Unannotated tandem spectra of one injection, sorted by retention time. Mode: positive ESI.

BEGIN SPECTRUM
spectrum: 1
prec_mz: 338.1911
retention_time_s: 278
m/e	Abundance
331.203	799
321.033	463
315.195	294
310.147	441
291.145	526
250.016	252
247.135	536
247.107	526
243.150	441
237.141	221
233.135	452
227.109	999
218.132	725
218.097	620
200.115	809
191.111	599
182.091	747
171.104	673
143.127	379
116.065	389
102.094	431
95.088	862
END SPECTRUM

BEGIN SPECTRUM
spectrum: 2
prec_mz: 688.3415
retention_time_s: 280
m/e	Abundance
688.350	378
573.279	308
460.195	290
425.179	165
397.197	200
388.143	150
383.231	140
363.133	208
336.158	223
335.149	781
326.209	999
317.141	250
270.066	135
268.070	360
240.078	386
229.156	225
229.113	160
228.072	188
223.163	158
211.147	263
197.128	185
183.150	308
END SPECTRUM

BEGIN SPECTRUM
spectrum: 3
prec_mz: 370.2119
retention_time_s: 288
m/e	Abundance
302.131	79
301.131	350
293.133	51
274.142	80
273.134	333
259.192	42
257.129	35
247.172	58
231.127	53
231.089	41
230.164	45
229.157	999
213.075	37
211.146	89
206.058	82
205.073	40
188.048	70
183.149	114
183.128	49
183.091	36
182.087	47
132.106	63
END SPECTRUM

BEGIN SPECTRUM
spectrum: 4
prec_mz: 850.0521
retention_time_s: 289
m/e	Abundance
850.058	552
809.008	151
808.002	999
807.930	243
675.971	160
639.305	94
563.974	101
451.950	87
451.256	101
440.991	104
439.257	90
428.224	92
391.919	103
326.177	80
320.125	80
319.931	111
313.142	80
283.244	98
267.013	101
245.937	84
213.088	123
116.072	81
END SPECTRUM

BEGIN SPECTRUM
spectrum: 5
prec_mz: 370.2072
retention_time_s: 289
m/e	Abundance
368.209	75
329.007	69
327.097	55
301.120	324
299.101	55
285.258	64
274.146	161
274.117	76
273.133	197
273.110	148
243.131	83
236.094	53
231.108	83
230.144	68
229.150	999
229.088	156
229.066	57
211.134	65
189.065	84
188.048	122
183.150	84
132.087	84
END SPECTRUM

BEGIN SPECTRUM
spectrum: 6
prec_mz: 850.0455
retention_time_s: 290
m/e	Abundance
809.015	118
808.971	120
807.991	999
807.862	73
752.409	94
747.181	81
720.155	95
695.981	67
694.007	67
675.981	122
675.954	120
647.359	83
451.958	75
359.947	94
345.181	143
287.128	107
258.088	66
229.115	66
226.994	101
222.948	73
216.947	67
213.124	66
END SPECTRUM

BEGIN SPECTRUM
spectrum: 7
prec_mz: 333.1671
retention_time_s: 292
m/e	Abundance
333.171	999
331.183	58
314.994	58
311.875	71
307.120	25
288.015	30
286.141	86
279.222	77
278.103	68
242.082	77
235.117	90
229.116	55
214.170	71
191.178	142
171.096	73
149.064	60
115.042	67
97.103	83
END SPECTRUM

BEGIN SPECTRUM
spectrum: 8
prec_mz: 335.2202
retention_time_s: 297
m/e	Abundance
335.220	999
333.196	52
333.164	46
333.121	45
303.117	52
293.167	58
290.155	58
289.131	57
264.115	164
167.052	60
163.044	46
96.040	45
86.094	59
85.066	61
END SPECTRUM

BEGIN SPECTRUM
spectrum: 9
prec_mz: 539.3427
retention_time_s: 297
m/e	Abundance
413.923	134
408.106	125
378.180	210
354.079	167
344.177	118
344.087	173
330.145	252
314.206	131
298.126	137
279.123	200
269.109	131
245.112	231
230.124	167
229.146	459
216.115	149
215.142	999
215.095	179
210.127	131
202.126	161
200.133	118
187.141	149
118.080	185
END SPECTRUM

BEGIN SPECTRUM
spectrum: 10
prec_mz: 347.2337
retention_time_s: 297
m/e	Abundance
336.156	421
335.156	299
331.292	122
322.959	126
301.101	242
287.140	182
280.199	242
269.079	145
268.076	101
268.055	135
267.090	157
265.199	160
235.136	122
234.134	189
229.146	195
215.110	352
213.006	119
183.140	210
147.109	122
117.073	258
116.071	999
113.060	245
END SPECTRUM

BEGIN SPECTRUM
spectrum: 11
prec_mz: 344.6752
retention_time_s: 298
m/e	Abundance
339.096	91
336.148	209
335.130	360
326.003	95
301.096	145
293.110	153
269.080	88
268.772	110
268.071	196
267.098	97
251.153	149
246.120	132
230.120	102
229.160	153
227.176	89
211.154	97
163.079	138
153.058	89
120.059	97
117.070	255
116.070	999
105.034	125
END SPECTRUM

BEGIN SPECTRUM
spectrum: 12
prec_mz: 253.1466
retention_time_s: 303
m/e	Abundance
253.148	999
231.001	174
225.144	802
216.878	80
215.902	184
98.969	160
END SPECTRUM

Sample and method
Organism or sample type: Staphylococcus capitis
Acquired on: maXis
Material: bacterial culture supernatant extract
Medium: Tryptic Soy Broth
Setting: healthy human skin isolate
Extract: methanol
Study: Staphylococcus healthy skin isolates
